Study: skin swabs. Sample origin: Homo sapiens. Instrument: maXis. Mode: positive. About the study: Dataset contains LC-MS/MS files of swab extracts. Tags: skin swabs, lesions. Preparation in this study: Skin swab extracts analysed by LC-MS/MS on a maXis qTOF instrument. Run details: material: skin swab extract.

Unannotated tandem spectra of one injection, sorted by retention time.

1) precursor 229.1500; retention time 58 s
# M/Z;norm. int. %
86.095;26
116.068;65
116.078;51
137.141;42
144.084;39
168.098;24
173.040;45
181.978;33
183.120;21
186.959;100

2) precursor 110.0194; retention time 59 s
# M/Z;norm. int. %
77.999;22
79.018;41
87.004;100
89.010;34
90.010;43
110.019;99

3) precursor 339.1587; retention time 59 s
# M/Z;norm. int. %
158.092;22
175.096;20
175.117;100
176.119;33
178.134;20
290.302;5
293.008;22
339.162;26

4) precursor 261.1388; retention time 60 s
# M/Z;norm. int. %
86.099;10
102.057;12
132.100;18
197.131;13
206.132;8
220.960;6
243.085;12
243.134;100
243.181;10
244.133;11
257.240;15

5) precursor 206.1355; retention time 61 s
# M/Z;norm. int. %
111.080;2
117.012;1
123.082;2
144.075;2
145.042;2
145.932;4
146.061;13
153.960;2
159.092;2
163.939;2
165.058;2
166.064;2
166.979;2
170.117;12
171.121;3
178.997;2
181.951;2
188.072;44
188.128;13
189.071;5
198.015;1
206.137;100

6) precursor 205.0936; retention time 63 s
# M/Z;norm. int. %
76.079;1
113.010;1
118.066;3
127.053;1
132.084;1
144.081;7
145.931;1
146.061;8
147.061;1
158.115;1
159.091;4
170.059;2
176.114;1
186.113;1
188.071;100
188.130;4
189.072;10
205.096;34

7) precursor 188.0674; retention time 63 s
# M/Z;norm. int. %
97.966;21
101.938;34
118.066;24
144.082;55
144.959;15
145.917;36
146.060;100
146.955;8
147.066;21
147.107;30
168.983;27
170.058;17
171.094;27

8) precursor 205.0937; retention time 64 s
# M/Z;norm. int. %
120.075;1
132.092;1
146.059;12
147.064;3
159.091;9
160.097;1
170.058;3
170.121;1
188.070;100
189.073;9
197.169;1
205.096;27

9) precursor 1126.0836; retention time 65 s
# M/Z;norm. int. %
159.131;18
185.179;4
188.070;35
205.095;100
205.136;11
249.036;5
416.064;10
585.684;8
633.101;16
640.886;8
695.981;9
734.960;4
763.065;7
854.815;10
890.810;15
915.964;14
920.750;10
922.000;17
922.896;7
923.000;14
923.995;7
931.848;14

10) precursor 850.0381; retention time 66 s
# M/Z;norm. int. %
227.074;13
228.104;18
228.127;19
229.124;18
230.158;28
268.108;14
339.933;10
439.892;7
495.921;6
506.863;15
618.836;27
635.985;10
672.934;11
675.965;28
687.820;18
709.992;17
722.578;10
728.658;10
799.013;19
807.999;100
809.002;20
850.038;52

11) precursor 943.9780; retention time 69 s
# M/Z;norm. int. %
193.246;6
228.118;29
269.297;7
300.826;16
337.953;15
365.077;16
387.071;5
489.566;12
500.999;11
516.874;23
526.266;18
539.017;17
622.046;15
678.459;8
736.221;15
843.671;15
847.146;17
866.431;26
871.270;6
943.989;100

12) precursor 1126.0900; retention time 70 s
# M/Z;norm. int. %
188.068;100
189.078;15
205.094;53
208.100;35
244.093;17
307.023;18
339.955;20
340.162;13
341.139;15
454.942;23
471.043;23
681.509;20
690.082;16
757.850;13
795.869;22
912.361;20
915.839;25
921.984;34
922.042;31
922.222;18
923.004;16
960.606;32

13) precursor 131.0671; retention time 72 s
# M/Z;norm. int. %
85.068;16
110.020;31
111.007;18
111.143;7
113.054;8
113.966;34
116.051;15
131.069;100

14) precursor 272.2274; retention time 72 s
# M/Z;norm. int. %
169.974;4
212.925;26
226.040;17
227.171;100
230.992;22

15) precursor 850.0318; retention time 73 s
# M/Z;norm. int. %
228.119;38
241.082;14
289.007;15
298.148;15
415.073;17
422.898;11
459.119;9
490.900;11
528.933;13
557.228;11
563.979;14
564.969;11
595.008;9
655.966;15
656.989;11
675.976;15
676.827;13
695.993;12
753.022;24
796.987;11
807.996;100
850.038;13

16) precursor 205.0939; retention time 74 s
# M/Z;norm. int. %
102.057;2
109.029;2
132.092;1
144.084;4
145.081;1
145.929;1
146.029;2
146.059;15
147.065;2
159.091;9
160.091;3
170.061;1
170.125;2
171.063;1
188.042;2
188.070;100
188.124;2
189.047;2
189.074;10
205.095;21

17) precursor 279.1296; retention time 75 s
# M/Z;norm. int. %
91.045;16
114.103;18
116.073;16
130.050;18
136.081;37
149.020;11
156.989;11
166.082;15
183.119;19
191.931;7
193.927;14
201.087;8
234.132;19
235.091;16
246.077;16
252.055;5
262.860;12
263.109;8
279.133;100

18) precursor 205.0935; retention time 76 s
# M/Z;norm. int. %
76.075;3
115.055;2
118.063;2
132.082;1
142.064;2
144.081;5
146.060;24
146.089;1
146.933;1
158.120;1
159.092;6
160.086;2
170.061;6
170.117;2
174.121;1
186.099;1
186.958;2
188.070;100
188.126;3
188.156;2
189.073;14
205.095;23

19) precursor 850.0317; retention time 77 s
# M/Z;norm. int. %
164.913;25
228.122;89
359.940;13
375.970;20
429.956;16
451.949;20
460.982;18
473.797;15
524.967;27
543.957;18
583.979;28
595.016;4
622.029;17
635.962;22
648.118;16
675.880;14
675.971;54
695.986;26
705.066;16
791.007;14
807.995;100
809.065;19

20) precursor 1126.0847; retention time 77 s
# M/Z;norm. int. %
159.100;14
188.068;41
205.095;100
206.096;19
229.123;15
245.083;8
249.056;9
599.862;10
840.606;6
884.860;12
922.014;35
998.161;6
1024.937;2
1069.667;7

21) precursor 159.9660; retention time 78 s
# M/Z;norm. int. %
97.968;100
109.046;4
113.961;13
128.937;25
141.958;89
142.077;16
148.980;13

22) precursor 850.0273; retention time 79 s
# M/Z;norm. int. %
165.941;17
228.121;20
271.928;13
319.936;13
354.122;4
451.956;10
488.944;19
492.847;15
512.746;12
543.950;14
606.079;12
641.657;12
663.220;4
675.989;27
683.767;4
774.984;7
777.585;9
801.925;9
808.000;100
808.999;9
809.952;5

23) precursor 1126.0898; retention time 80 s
# M/Z;norm. int. %
175.122;16
188.067;38
205.098;100
206.106;8
207.103;5
546.801;9
553.838;9
604.751;10
677.978;11
700.704;8
757.662;7
789.966;9
790.987;6
807.989;5
826.886;12
838.378;9
915.544;5
922.014;31
923.011;16
944.007;5
989.179;5
1065.445;7

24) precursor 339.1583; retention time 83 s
# M/Z;norm. int. %
130.096;12
136.075;7
158.101;12
175.086;15
175.119;100
176.120;20
205.096;8
224.102;13
302.043;7
329.865;10
337.157;11

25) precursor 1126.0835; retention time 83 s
# M/Z;norm. int. %
118.066;6
182.078;9
188.077;11
189.072;8
205.097;100
208.095;7
415.059;7
444.830;6
566.945;8
642.154;6
646.963;6
682.948;7
693.713;6
735.935;9
736.972;7
789.992;6
881.638;7
922.005;22
923.051;8
924.018;6
935.443;5
1055.356;7

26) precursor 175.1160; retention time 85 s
# M/Z;norm. int. %
116.077;5
130.098;12
139.020;5
143.989;7
158.091;15
158.958;5
175.118;100

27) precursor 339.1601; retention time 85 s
# M/Z;norm. int. %
158.092;8
175.120;100
177.121;6
177.165;1
182.004;1
293.159;5
296.987;5
298.037;4
298.275;5
337.075;5

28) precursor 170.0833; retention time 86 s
# M/Z;norm. int. %
165.038;43
165.056;100

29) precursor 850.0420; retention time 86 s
# M/Z;norm. int. %
206.224;21
228.125;38
229.151;18
283.126;45
299.927;27
329.063;8
329.983;36
351.973;21
469.788;5
523.948;26
534.829;12
546.943;24
583.960;23
612.971;37
649.139;12
675.985;32
694.055;16
808.001;100
809.000;50
809.048;25
831.086;32

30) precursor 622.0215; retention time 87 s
# M/Z;norm. int. %
188.955;2
251.058;3
255.008;2
267.951;2
269.998;3
274.930;3
287.945;3
290.928;4
329.953;3
349.963;4
351.956;4
353.962;3
377.940;2
413.967;4
447.152;3
455.996;4
475.981;3
540.005;12
548.005;2
553.100;2
558.023;3
622.030;100

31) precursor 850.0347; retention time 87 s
# M/Z;norm. int. %
184.964;19
228.116;15
250.911;11
349.251;8
416.067;8
426.879;18
431.944;13
448.184;13
543.957;15
555.215;7
564.943;8
599.683;23
655.967;18
665.786;10
672.377;13
675.994;10
737.248;5
808.000;100
809.002;15
809.128;18
828.676;10

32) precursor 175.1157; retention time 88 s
# M/Z;norm. int. %
131.110;9
133.925;7
158.000;9
175.119;100

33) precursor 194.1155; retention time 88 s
# M/Z;norm. int. %
105.072;27
194.114;100

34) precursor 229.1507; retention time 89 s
# M/Z;norm. int. %
102.091;10
116.072;71
118.079;12
145.929;20
183.114;54
211.103;13
224.142;16
229.153;100

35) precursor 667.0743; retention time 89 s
# M/Z;norm. int. %
269.937;4
271.935;3
288.941;4
289.942;7
351.951;3
371.974;3
373.983;3
374.998;3
386.129;3
393.964;6
395.966;4
455.984;7
476.008;3
477.998;7
484.062;3
536.049;3
540.009;14
557.097;2
601.837;3
622.027;100
623.028;14
624.023;4

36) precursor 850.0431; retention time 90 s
# M/Z;norm. int. %
197.090;29
228.119;28
340.159;16
357.009;5
411.942;19
414.057;13
446.026;9
448.847;11
452.168;12
549.028;10
584.947;12
589.793;10
675.972;16
764.592;18
768.046;10
791.700;11
808.010;100
808.997;11
813.207;5

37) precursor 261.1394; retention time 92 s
# M/Z;norm. int. %
86.095;3
130.052;3
131.052;3
132.102;32
133.110;4
173.015;3
198.105;5
215.140;4
243.101;4
244.118;10
245.095;2
245.123;7
258.149;3
261.143;100

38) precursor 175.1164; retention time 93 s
# M/Z;norm. int. %
88.000;5
116.978;31
129.105;19
158.002;23
158.040;17
175.120;100

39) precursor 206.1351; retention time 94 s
# M/Z;norm. int. %
76.079;4
101.931;4
102.055;4
103.074;3
105.036;3
146.060;4
152.109;5
179.002;6
186.953;5
188.066;3
188.128;16
206.137;100

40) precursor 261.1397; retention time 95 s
# M/Z;norm. int. %
84.047;3
86.097;3
86.117;4
87.099;3
130.049;3
132.102;27
142.042;2
146.007;1
159.087;1
182.975;1
198.108;7
213.092;3
243.072;2
243.136;3
244.119;24
245.092;2
245.125;2
245.259;3
246.099;2
261.143;100

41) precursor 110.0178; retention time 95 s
# M/Z;norm. int. %
82.996;28
87.503;24
89.507;21
98.511;27
99.009;8
106.770;5
110.020;100

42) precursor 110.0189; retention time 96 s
# M/Z;norm. int. %
87.003;50
91.029;100
99.012;59
110.021;55

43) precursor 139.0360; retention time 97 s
# M/Z;norm. int. %
95.054;14
113.966;7
121.029;19
126.964;5
139.039;100

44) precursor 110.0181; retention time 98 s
# M/Z;norm. int. %
81.520;27
82.998;21
89.525;30
97.516;29
98.516;82
110.019;100

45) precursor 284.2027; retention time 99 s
# M/Z;norm. int. %
121.030;25
155.177;21
166.018;18
178.106;29
196.001;13
223.994;18
228.120;17
239.149;100
243.240;35
265.248;19
282.280;18

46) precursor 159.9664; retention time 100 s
# M/Z;norm. int. %
97.969;39
99.054;1
113.965;20
117.935;9
126.968;7
141.960;100
142.862;4

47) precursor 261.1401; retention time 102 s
# M/Z;norm. int. %
86.058;3
102.051;3
131.048;3
132.101;48
133.100;2
142.051;3
167.078;4
168.980;5
169.084;2
198.114;8
215.131;4
216.144;4
218.958;4
219.051;4
243.139;3
244.119;11
245.093;4
245.115;3
261.142;100

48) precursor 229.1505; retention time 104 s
# M/Z;norm. int. %
86.099;15
116.070;14
159.972;6
163.946;4
183.115;5
186.955;4
186.971;4
205.960;5
229.154;100

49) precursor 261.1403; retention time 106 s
# M/Z;norm. int. %
85.049;4
86.099;9
130.050;6
132.100;29
133.109;6
142.050;4
150.058;7
152.099;5
169.091;5
195.951;3
198.115;5
198.826;2
243.127;8
244.116;13
261.143;100

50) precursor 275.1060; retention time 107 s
# M/Z;norm. int. %
159.092;88
196.011;22
217.103;58
257.051;100

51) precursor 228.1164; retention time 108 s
# M/Z;norm. int. %
86.094;12
86.108;14
101.007;10
116.073;75
125.059;11
145.943;13
187.919;5
204.969;15
207.126;8
228.120;100

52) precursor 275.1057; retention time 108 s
# M/Z;norm. int. %
122.967;40
168.065;57
170.050;14
191.940;68
211.939;12
217.101;41
223.976;58
229.151;43
259.098;9
273.158;100

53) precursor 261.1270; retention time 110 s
# M/Z;norm. int. %
177.011;10
220.965;6
261.129;100

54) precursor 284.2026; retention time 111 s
# M/Z;norm. int. %
89.058;7
133.087;20
133.106;11
134.089;9
165.168;8
177.110;8
183.080;11
221.143;5
239.151;100
240.154;16
240.891;8
243.782;4
244.244;2
266.156;5
284.206;58

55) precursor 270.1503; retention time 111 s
# M/Z;norm. int. %
103.040;20
122.089;11
132.076;18
150.050;25
165.073;12
165.162;12
207.126;13
211.203;3
216.989;18
226.168;10
227.193;18
229.080;15
243.084;25
253.131;100
254.124;4

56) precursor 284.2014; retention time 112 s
# M/Z;norm. int. %
85.103;4
89.065;5
99.119;5
106.049;4
113.127;3
163.062;3
173.089;2
177.110;2
190.889;4
221.100;6
221.146;4
228.119;4
239.148;100
240.149;11
248.808;5
253.163;3
265.045;6
265.953;3
267.107;2
267.186;2
269.212;3
284.203;44

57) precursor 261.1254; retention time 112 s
# M/Z;norm. int. %
87.042;4
134.907;4
261.129;100

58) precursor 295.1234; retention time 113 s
# M/Z;norm. int. %
86.095;22
101.060;11
120.080;31
129.064;18
133.086;11
136.086;15
137.085;22
154.932;14
160.056;13
166.064;11
166.086;100
167.084;20
167.957;16
173.129;6
177.116;16
182.087;20
188.130;20
228.119;11
232.099;21
258.038;10
278.108;20
293.130;22

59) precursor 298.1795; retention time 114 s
# M/Z;norm. int. %
129.108;14
133.089;24
137.130;17
167.086;6
177.175;21
187.098;16
195.137;20
207.164;21
208.122;25
214.022;13
215.080;11
226.113;7
235.114;15
239.242;32
253.095;9
253.132;95
254.132;41
275.264;14
280.016;4
283.177;58
283.227;17
298.183;100

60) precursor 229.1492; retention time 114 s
# M/Z;norm. int. %
116.070;100
159.973;11

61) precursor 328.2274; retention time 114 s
# M/Z;norm. int. %
154.058;25
160.058;18
168.096;32
188.879;24
197.982;19
199.111;23
208.885;29
211.147;34
213.179;10
239.159;19
247.083;18
247.115;49
250.998;29
253.081;21
253.128;20
264.874;15
267.268;20
283.177;80
284.192;20
285.273;28
292.233;7
328.231;100

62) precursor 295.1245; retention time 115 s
# M/Z;norm. int. %
103.054;7
119.046;5
120.083;56
121.086;13
131.046;5
132.103;6
149.062;4
156.078;6
166.086;94
166.114;9
177.112;5
200.080;7
208.093;6
212.038;5
232.100;13
242.008;5
251.147;6
256.995;5
271.863;5
278.101;15
284.975;7
295.128;100

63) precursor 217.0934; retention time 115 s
# M/Z;norm. int. %
120.080;10
133.930;12
144.083;100
145.088;14
156.083;5
166.082;8
197.994;7
198.985;8
